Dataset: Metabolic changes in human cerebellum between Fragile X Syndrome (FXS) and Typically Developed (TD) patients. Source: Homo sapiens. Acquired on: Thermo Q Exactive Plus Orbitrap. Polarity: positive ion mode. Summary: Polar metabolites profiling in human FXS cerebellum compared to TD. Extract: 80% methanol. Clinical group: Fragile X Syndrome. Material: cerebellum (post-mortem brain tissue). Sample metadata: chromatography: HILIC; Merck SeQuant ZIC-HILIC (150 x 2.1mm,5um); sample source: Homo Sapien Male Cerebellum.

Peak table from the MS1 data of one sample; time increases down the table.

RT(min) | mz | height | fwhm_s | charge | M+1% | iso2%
4.52 | 184.170 | 1.8e4 | 16 | - | - | -
4.54 | 154.086 | 3.1e4 | 67 | - | - | -
4.54 | 141.102 | 2.3e4 | 9 | - | - | -
4.54 | 216.123 | 2.3e4 | 20 | - | - | -
4.54 | 179.118 | 1.6e4 | 28 | - | - | -
4.57 | 124.087 | 4.9e4 | 22 | - | - | -
4.57 | 380.336 | 3.4e4 | 174 | - | - | -
4.57 | 212.033 | 2.8e4 | 20 | - | - | -
4.57 | 215.139 | 2.7e4 | 35 | - | - | -
4.57 | 200.237 | 2.4e4 | 32 | - | - | -
4.57 | 151.087 | 2.3e4 | 98 | - | - | -
4.57 | 302.196 | 2.2e4 | 19 | - | - | -
4.57 | 119.126 | 2.2e4 | 19 | - | - | -
4.57 | 97.040 | 2.1e4 | 29 | - | - | -
4.57 | 153.139 | 2.0e4 | 13 | - | - | -
4.57 | 166.123 | 1.7e4 | 9 | - | - | -
4.59 | 113.112 | 3.4e4 | 22 | - | - | -
4.59 | 173.165 | 3.1e4 | 67 | - | - | -
4.59 | 188.092 | 2.6e4 | 23 | - | - | -
4.62 | 144.066 | 3.5e4 | 20 | - | - | -
4.62 | 168.102 | 2.9e4 | 25 | - | - | -
4.62 | 272.258 | 2.7e4 | 32 | - | - | -
4.62 | 222.149 | 2.5e4 | 18 | - | - | -
4.62 | 158.992 | 2.4e4 | 67 | - | - | -
4.62 | 185.184 | 2.0e4 | 13 | - | - | -
4.62 | 98.060 | 1.9e4 | 15 | - | - | -
4.64 | 225.196 | 4.0e4 | 64 | - | - | -
4.64 | 258.170 | 3.9e4 | 20 | - | - | -
4.64 | 158.100 | 1.8e4 | 13 | - | - | -
4.64 | 222.962 | 1.5e4 | 9 | - | - | -
4.67 | 152.022 | 8.0e4 | 12 | - | - | -
4.67 | 709.489 | 4.2e4 | 154 | - | - | -
4.67 | 112.100 | 2.6e4 | 25 | - | - | -
4.67 | 192.138 | 2.5e4 | 16 | - | - | -
4.67 | 176.143 | 2.4e4 | 28 | - | - | -
4.67 | 259.049 | 2.4e4 | 9 | - | - | -
4.67 | 159.988 | 2.0e4 | 15 | - | - | -
4.67 | 155.047 | 1.9e4 | 23 | - | - | -
4.69 | 114.079 | 4.1e4 | 9 | - | - | -
4.69 | 256.175 | 2.4e4 | 25 | - | - | -
4.69 | 81.070 | 2.3e4 | 34 | - | - | -
4.71 | 171.076 | 8.0e4 | 18 | - | - | -
4.71 | 114.072 | 5.7e4 | 12 | - | - | -
4.71 | 122.077 | 3.1e4 | 72 | - | - | -
4.71 | 100.051 | 2.2e4 | 13 | - | - | -
4.74 | 114.059 | 3.2e4 | 15 | - | - | -
4.74 | 122.097 | 2.8e4 | 23 | - | - | -
4.74 | 131.997 | 2.8e4 | 113 | - | - | -
4.74 | 796.540 | 2.5e4 | 104 | - | - | -
4.74 | 126.103 | 2.2e4 | 73 | - | - | -
4.74 | 82.066 | 1.9e4 | 13 | - | - | -
4.74 | 171.142 | 1.7e4 | 13 | - | - | -
4.76 | 215.154 | 6.1e4 | 12 | - | - | -
4.76 | 212.106 | 6.0e4 | 38 | - | - | -
4.76 | 134.081 | 4.8e4 | 35 | - | - | -
4.76 | 214.180 | 2.9e4 | 18 | - | - | -
4.76 | 155.107 | 2.0e4 | 38 | - | - | -
4.76 | 168.123 | 1.6e4 | 13 | - | - | -
4.79 | 166.093 | 2.9e4 | 7 | - | - | -
4.79 | 392.287 | 2.8e4 | 6 | - | - | -
4.79 | 216.123 | 2.6e4 | 6 | - | - | -
4.79 | 132.089 | 2.1e4 | 26 | - | - | -
4.79 | 187.122 | 1.7e4 | 7 | - | - | -
4.79 | 139.126 | 1.5e4 | 13 | - | - | -
4.81 | 212.084 | 8.2e4 | 69 | - | - | -
4.81 | 210.050 | 3.9e4 | 10 | - | - | -
4.81 | 144.081 | 3.5e4 | 10 | - | - | -
4.81 | 445.164 | 3.2e4 | 13 | - | - | -
4.81 | 219.033 | 3.0e4 | 9 | - | - | -
4.81 | 209.069 | 2.9e4 | 34 | - | - | -
4.81 | 181.014 | 2.4e4 | 15 | - | - | -
4.81 | 285.334 | 2.3e4 | 13 | - | - | -
4.84 | 118.065 | 8.3e4 | 18 | - | - | -
4.84 | 149.060 | 5.2e4 | 18 | - | - | -
4.84 | 304.059 | 4.8e4 | 12 | - | - | -
4.84 | 235.080 | 4.7e4 | 22 | - | - | -
4.84 | 131.049 | 4.7e4 | 9 | - | - | -
4.84 | 252.048 | 4.4e4 | 18 | - | - | -
4.84 | 143.081 | 4.4e4 | 29 | - | - | -
4.84 | 236.073 | 3.2e4 | 29 | - | - | -
4.84 | 193.095 | 2.8e4 | 29 | - | - | -
4.84 | 300.195 | 2.8e4 | 12 | - | - | -
4.84 | 334.172 | 2.6e4 | 12 | - | - | -
4.84 | 290.269 | 2.2e4 | 31 | - | - | -
4.84 | 141.091 | 1.6e4 | 15 | - | - | -
4.86 | 212.106 | 7.1e4 | 16 | - | - | -
4.86 | 124.087 | 5.2e4 | 7 | - | - | -
4.86 | 107.049 | 3.8e4 | 19 | - | - | -
4.86 | 199.011 | 3.2e4 | 193 | - | - | -
4.86 | 105.074 | 3.2e4 | 57 | - | - | -
4.86 | 190.086 | 3.1e4 | 7 | - | - | -
4.86 | 127.073 | 2.7e4 | 38 | - | - | -
4.86 | 237.196 | 2.6e4 | 31 | - | - | -
4.86 | 170.129 | 1.8e4 | 9 | - | - | -
4.89 | 158.081 | 8.5e4 | 20 | - | - | -
4.89 | 180.032 | 4.0e4 | 9 | - | - | -
4.89 | 180.102 | 3.7e4 | 98 | - | - | -
4.89 | 128.071 | 3.4e4 | 51 | - | - | -
4.89 | 164.136 | 2.3e4 | 13 | - | - | -
4.89 | 229.235 | 1.9e4 | 13 | - | - | -
4.89 | 373.994 | 1.8e4 | 17 | - | - | -
4.91 | 251.054 | 3.8e4 | 22 | - | - | -
4.91 | 193.122 | 2.9e4 | 20 | - | - | -
4.91 | 113.104 | 2.7e4 | 28 | - | - | -
4.91 | 265.104 | 2.5e4 | 59 | - | - | -
4.91 | 212.109 | 2.5e4 | 16 | - | - | -
4.91 | 176.092 | 2.4e4 | 28 | - | - | -
4.91 | 149.096 | 2.3e4 | 19 | - | - | -
4.91 | 158.991 | 2.2e4 | 58 | - | - | -
4.91 | 120.089 | 1.7e4 | 16 | - | - | -
4.93 | 229.155 | 4.7e4 | 19 | - | - | -
4.93 | 200.128 | 3.0e4 | 211 | - | - | -
4.96 | 126.066 | 4.2e4 | 20 | - | - | -
4.96 | 173.156 | 1.8e4 | 10 | - | - | -
4.98 | 74.099 | 4.9e4 | 9 | - | - | -
4.98 | 134.081 | 3.3e4 | 22 | - | - | -
4.98 | 206.083 | 3.0e4 | 171 | - | - | -
4.98 | 225.123 | 2.8e4 | 98 | - | - | -
4.98 | 73.077 | 2.6e4 | 50 | - | - | -
4.98 | 142.142 | 2.5e4 | 15 | - | - | -
4.98 | 286.212 | 2.4e4 | 34 | - | - | -
4.98 | 119.126 | 2.3e4 | 12 | - | - | -
4.98 | 151.087 | 2.1e4 | 10 | - | - | -
4.98 | 144.066 | 2.0e4 | 15 | - | - | -
5.01 | 111.044 | 3.8e4 | 247 | - | - | -
5.01 | 208.064 | 3.4e4 | 13 | - | - | -
5.01 | 211.200 | 3.3e4 | 123 | - | - | -
5.01 | 152.071 | 3.2e4 | 47 | - | - | -
5.01 | 174.112 | 2.9e4 | 10 | - | - | -
5.01 | 98.985 | 2.6e4 | 26 | - | - | -
5.01 | 195.138 | 2.4e4 | 13 | - | - | -
5.01 | 145.170 | 2.1e4 | 10 | - | - | -
5.01 | 112.100 | 1.8e4 | 13 | - | - | -
5.03 | 137.024 | 9.5e4 | 7 | - | - | -
5.03 | 136.993 | 7.0e4 | 16 | - | - | -
5.03 | 114.055 | 4.1e4 | 42 | - | - | -
5.03 | 115.095 | 2.9e4 | 132 | - | - | -
5.03 | 681.482 | 2.3e4 | 12 | - | - | -
5.06 | 137.097 | 7.1e4 | 16 | - | - | -
5.06 | 169.097 | 4.9e4 | 19 | - | - | -
5.06 | 134.118 | 3.5e4 | 94 | - | - | -
5.08 | 224.114 | 6.9e4 | 15 | - | - | -
5.08 | 94.040 | 5.2e4 | 12 | - | - | -
5.08 | 196.984 | 5.2e4 | 12 | - | - | -
5.08 | 75.094 | 4.1e4 | 98 | - | - | -
5.08 | 160.025 | 3.9e4 | 16 | - | - | -
5.08 | 234.185 | 3.7e4 | 48 | - | - | -
5.08 | 297.242 | 3.3e4 | 114 | - | - | -
5.08 | 181.122 | 2.5e4 | 26 | - | - | -
5.08 | 202.992 | 1.9e4 | 10 | - | - | -
5.10 | 200.054 | 9.2e4 | 15 | - | - | -
5.10 | 273.084 | 6.4e4 | 10 | - | - | -
5.10 | 215.154 | 5.9e4 | 15 | - | - | -
5.10 | 213.123 | 5.9e4 | 28 | - | - | -
5.10 | 283.140 | 5.7e4 | 25 | - | - | -
5.10 | 258.119 | 4.6e4 | 19 | - | - | -
5.10 | 175.999 | 2.8e4 | 13 | - | - | -
5.10 | 250.927 | 2.5e4 | 38 | - | - | -
5.10 | 154.913 | 2.4e4 | 15 | - | - | -
5.10 | 100.051 | 2.3e4 | 51 | - | - | -
5.13 | 240.109 | 5.0e4 | 19 | - | - | -
5.13 | 251.992 | 4.5e4 | 15 | - | - | -
5.13 | 311.040 | 4.3e4 | 12 | - | - | -
5.13 | 241.180 | 3.7e4 | 80 | - | - | -
5.13 | 150.007 | 3.3e4 | 60 | - | - | -
5.13 | 468.389 | 3.2e4 | 31 | - | - | -
5.13 | 370.233 | 3.0e4 | 221 | - | - | -
5.13 | 147.065 | 2.9e4 | 72 | - | - | -
5.13 | 278.211 | 2.9e4 | 41 | - | - | -
5.13 | 188.107 | 2.6e4 | 57 | - | - | -
5.13 | 142.159 | 2.4e4 | 16 | - | - | -
5.13 | 81.070 | 2.2e4 | 10 | - | - | -
5.13 | 258.170 | 1.9e4 | 23 | - | - | -
5.15 | 236.150 | 4.8e4 | 19 | - | - | -
5.15 | 109.101 | 4.4e4 | 19 | - | - | -
5.15 | 275.018 | 4.4e4 | 10 | - | - | -
5.15 | 141.091 | 3.4e4 | 9 | - | - | -
5.15 | 91.095 | 2.8e4 | 38 | - | - | -
5.15 | 202.144 | 2.5e4 | 20 | - | - | -
5.18 | 129.139 | 7.8e4 | 34 | - | - | -
5.18 | 160.901 | 3.5e4 | 162 | - | - | -
5.18 | 512.415 | 3.5e4 | 58 | - | - | -
5.18 | 180.159 | 3.2e4 | 219 | - | - | -
5.18 | 294.227 | 2.7e4 | 13 | - | - | -
5.18 | 123.079 | 2.2e4 | 54 | - | - | -
5.18 | 201.160 | 2.2e4 | 17 | - | - | -
5.18 | 344.228 | 2.1e4 | 54 | - | - | -
5.18 | 110.097 | 2.0e4 | 16 | - | - | -
5.18 | 75.056 | 2.0e4 | 15 | - | - | -
5.20 | 172.112 | 3.5e4 | 41 | - | - | -
5.20 | 610.183 | 3.5e4 | 192 | - | - | -
5.20 | 200.237 | 2.5e4 | 10 | - | - | -
5.20 | 198.123 | 2.4e4 | 9 | - | - | -
5.20 | 256.915 | 1.9e4 | 7 | - | - | -
5.20 | 193.122 | 1.8e4 | 13 | - | - | -
5.20 | 158.100 | 1.7e4 | 15 | - | - | -
5.23 | 268.140 | 4.5e4 | 9 | - | - | -
5.23 | 131.997 | 3.4e4 | 76 | - | - | -
5.23 | 79.042 | 3.3e4 | 15 | - | - | -
5.23 | 108.081 | 2.3e4 | 13 | - | - | -
